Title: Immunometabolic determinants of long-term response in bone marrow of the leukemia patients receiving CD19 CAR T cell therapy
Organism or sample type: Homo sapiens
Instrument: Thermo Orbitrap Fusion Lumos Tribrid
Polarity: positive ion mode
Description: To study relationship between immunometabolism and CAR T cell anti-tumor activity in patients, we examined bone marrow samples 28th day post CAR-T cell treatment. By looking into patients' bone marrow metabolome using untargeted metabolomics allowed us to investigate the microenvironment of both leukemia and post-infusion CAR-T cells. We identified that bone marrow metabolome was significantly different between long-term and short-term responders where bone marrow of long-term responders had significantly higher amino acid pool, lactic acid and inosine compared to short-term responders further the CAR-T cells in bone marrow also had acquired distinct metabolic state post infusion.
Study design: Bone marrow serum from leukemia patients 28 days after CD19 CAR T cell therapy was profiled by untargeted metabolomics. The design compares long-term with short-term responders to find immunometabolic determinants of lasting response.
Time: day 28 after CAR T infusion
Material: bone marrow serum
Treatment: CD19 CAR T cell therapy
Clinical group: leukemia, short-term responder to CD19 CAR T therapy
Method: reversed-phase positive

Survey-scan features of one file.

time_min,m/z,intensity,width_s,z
10.68,341.2663,1.5e6,3,-
10.68,689.7332,1.2e6,6,-
10.68,773.7867,1.2e6,11,-
10.68,815.5575,9.8e5,7,-
10.68,389.3414,9.8e5,3,-
10.68,737.2631,9.2e5,5,-
10.68,811.6031,8.9e5,36,-
10.68,692.4775,8.3e5,5,-
10.68,649.4020,7.0e5,6,-
10.69,335.1515,3.8e6,2,-
10.69,467.3729,2.6e6,3,-
10.69,336.1496,2.5e6,2,-
10.69,449.3624,1.4e6,5,-
10.69,489.3554,1.3e6,3,-
10.69,431.3519,1.1e6,4,-
10.69,762.5283,1.1e6,5,-
10.69,337.1470,1.1e6,3,-
10.69,526.1048,8.7e5,2,-
10.69,525.1067,8.3e5,2,-
10.69,167.9864,7.2e5,22,-
10.70,112.5195,1.6e6,4,-
10.70,792.5459,1.5e6,19,-
10.70,736.5075,1.5e6,13,-
10.70,707.4905,1.3e6,9,-
10.70,765.9265,1.1e6,8,-
10.70,665.7959,1.1e6,4,-
10.70,707.8916,8.3e5,3,-
10.70,757.1231,7.9e5,9,-
10.70,680.8714,7.5e5,5,-
10.70,775.1342,7.3e5,9,-
10.70,660.6608,7.1e5,5,-
10.71,123.0804,4.3e6,16,-
10.71,141.9936,2.7e6,69,-
10.71,696.4777,1.1e6,4,-
10.71,752.5246,1.0e6,8,-
10.71,228.2324,9.7e5,3,-
10.71,727.9034,9.4e5,7,-
10.71,726.8324,9.2e5,10,-
10.71,725.1014,8.8e5,15,-
10.71,742.5087,7.6e5,7,-
10.72,711.7467,9.5e5,13,-
10.72,812.5530,7.1e5,6,-
10.73,112.5196,1.2e6,7,-
10.73,689.4823,1.1e6,6,-
10.73,711.4896,9.5e5,9,-
10.73,799.5456,7.1e5,5,-
10.74,702.5348,1.2e6,5,-
10.74,690.4799,9.9e5,5,-
10.74,766.1285,9.3e5,5,-
10.74,746.5624,8.9e5,4,-
10.74,690.0797,7.5e5,7,-
10.75,762.7804,1.4e6,7,-
10.75,681.4742,1.0e6,5,-
10.75,774.5326,8.6e5,7,-
10.75,701.6887,7.6e5,6,-
10.76,352.3208,1.4e6,4,-
10.76,795.3467,8.9e5,7,-
10.76,672.4677,8.0e5,4,-
10.76,678.9755,7.5e5,6,-
10.76,681.2750,7.1e5,6,-
10.77,658.5103,2.1e6,5,1
10.77,719.4988,1.3e6,22,-
10.77,721.6638,8.5e5,5,-
10.77,795.5472,8.5e5,6,-
10.77,301.6414,8.1e5,10,-
10.77,715.2501,7.9e5,8,-
10.77,777.9377,7.3e5,6,-
10.78,614.4839,3.1e6,5,1
10.78,830.5679,1.4e6,26,-
10.78,263.2371,1.3e6,2,-
10.78,763.0276,1.2e6,10,2
10.78,751.7733,1.1e6,9,-
10.78,669.4660,1.0e6,10,-
10.78,714.4904,9.7e5,5,-
10.78,786.7429,9.3e5,9,-
10.78,302.1410,9.3e5,12,-
10.78,783.3381,7.0e5,6,-
10.79,739.5094,1.9e6,12,-
10.79,777.5376,1.5e6,18,1
10.79,206.1055,1.2e6,2,-
10.79,710.2937,1.1e6,7,-
10.79,785.5396,9.8e5,5,-
10.79,568.3369,9.6e5,11,-
10.79,768.7302,9.3e5,10,-
10.79,672.2685,8.8e5,8,-
10.79,704.2880,6.9e5,6,-
10.80,571.4611,1.6e6,5,-
10.80,719.0983,1.0e6,9,-
10.80,698.6844,9.3e5,10,-
10.80,740.7681,9.2e5,11,-
10.80,537.4145,8.8e5,2,-
10.80,777.7348,8.7e5,6,-
10.81,675.4693,1.1e6,5,-
10.81,824.5677,8.8e5,13,-
10.82,768.9308,1.0e6,9,-
10.83,654.3321,5.5e6,2,1
10.83,526.4314,4.8e6,6,1
10.83,482.4051,4.6e6,5,-
10.83,438.3791,4.3e6,6,1
10.83,570.4577,4.3e6,6,-
10.83,753.5187,1.8e6,2,-
10.83,787.5386,1.2e6,9,1
10.83,466.4102,1.1e6,6,-
10.83,663.6656,1.0e6,5,-
10.83,777.2916,1.0e6,6,-
10.83,490.3008,8.9e5,7,-
10.83,806.7541,8.7e5,3,-
10.83,678.4746,8.5e5,5,-
10.83,566.5699,8.3e5,17,-
10.83,493.3885,7.9e5,10,-
10.83,510.4353,7.7e5,3,-
10.83,434.2383,7.6e5,8,-
10.83,239.1490,7.4e5,6,-
10.83,797.9490,7.4e5,10,-
10.84,178.2893,3.9e6,2,-
10.84,367.1889,1.8e6,3,-
10.84,746.0117,9.8e5,8,-
10.84,701.4866,8.1e5,10,-
10.85,422.3843,1.2e6,6,-
10.85,795.1474,7.7e5,10,-
10.86,394.3528,1.9e6,7,-
10.86,692.4806,1.8e6,8,-
10.86,483.4085,1.3e6,7,-
10.86,112.5195,1.3e6,3,-
10.86,730.7069,1.2e6,11,-
10.86,379.3207,1.2e6,5,-
10.86,330.1913,1.0e6,15,-
10.86,759.9265,1.0e6,9,-
10.86,443.3343,9.1e5,5,-
10.86,827.3702,8.6e5,5,-
10.86,503.4097,7.5e5,4,-
10.86,721.9987,7.4e5,4,-
10.86,718.7540,7.3e5,6,-
10.86,729.7605,7.0e5,7,-
10.86,763.1905,1.0e6,3,-
10.86,815.5612,1.0e6,7,-
10.86,125.0902,9.7e5,3,-
10.86,378.3578,9.0e5,12,-
10.86,802.8074,8.4e5,10,-
10.86,748.3173,8.2e5,9,-
10.86,703.9922,7.0e5,5,-
10.88,427.3033,1.6e6,3,-
10.88,722.3026,1.1e6,12,-
10.88,798.1503,1.1e6,9,-
10.88,760.1256,9.7e5,11,-
10.88,692.6829,7.7e5,12,-
10.88,122.0964,4.1e6,22,-
10.88,178.2900,2.9e6,2,-
10.88,350.3265,1.5e6,11,-
10.88,739.7124,1.4e6,6,-
10.88,789.1440,1.3e6,5,-
10.88,722.1025,1.2e6,11,-
10.88,101.0116,1.2e6,19,-
10.88,740.5136,1.1e6,6,2
10.88,722.5031,1.1e6,11,-
10.88,831.5709,1.0e6,8,-
10.88,326.3056,1.0e6,2,-
10.88,695.4823,9.8e5,6,-
10.88,377.3260,8.9e5,5,-
10.88,818.7643,8.5e5,6,-
10.88,802.5486,8.2e5,9,-
10.88,333.3000,8.0e5,11,-
10.88,806.9554,7.8e5,12,-
10.88,756.1889,7.6e5,6,-
10.88,320.2071,7.0e5,7,-
10.89,116.9619,5.3e6,30,-
10.89,791.5531,9.9e5,10,2
10.89,809.7588,9.4e5,3,-
10.89,824.5701,8.5e5,4,-
10.90,748.5173,1.4e6,9,-
10.90,742.7161,1.2e6,6,-
10.90,818.5629,1.1e6,13,-
10.90,789.5441,1.1e6,10,-
10.90,733.8391,9.1e5,7,-
10.90,730.0118,8.2e5,7,-
10.90,355.2827,7.9e5,9,-
10.90,689.4811,7.6e5,4,-
10.90,713.2972,7.5e5,9,-
10.91,896.4629,1.9e6,2,-
10.91,755.5309,1.3e6,7,-
10.91,751.1208,1.2e6,7,-
10.91,766.5339,1.1e6,15,-
10.91,724.1672,1.0e6,7,3
10.91,713.0961,9.8e5,8,-
10.91,766.2843,9.5e5,7,-
10.91,721.9022,8.4e5,8,-
10.91,489.3560,8.4e5,3,-
10.92,361.1673,3.4e6,3,-
10.92,362.1654,3.1e6,2,-
10.92,178.2867,2.8e6,3,-
10.92,352.1782,2.5e6,3,-
10.92,679.4479,1.3e6,8,-
10.92,760.3269,1.1e6,8,-
10.92,800.5462,7.5e5,6,-
10.92,692.8826,7.2e5,8,-
10.93,535.3979,2.5e6,8,1
10.93,360.2382,1.6e6,14,-
10.93,751.3200,1.2e6,10,-
10.93,809.9586,1.1e6,10,-
10.93,723.9999,9.0e5,7,-
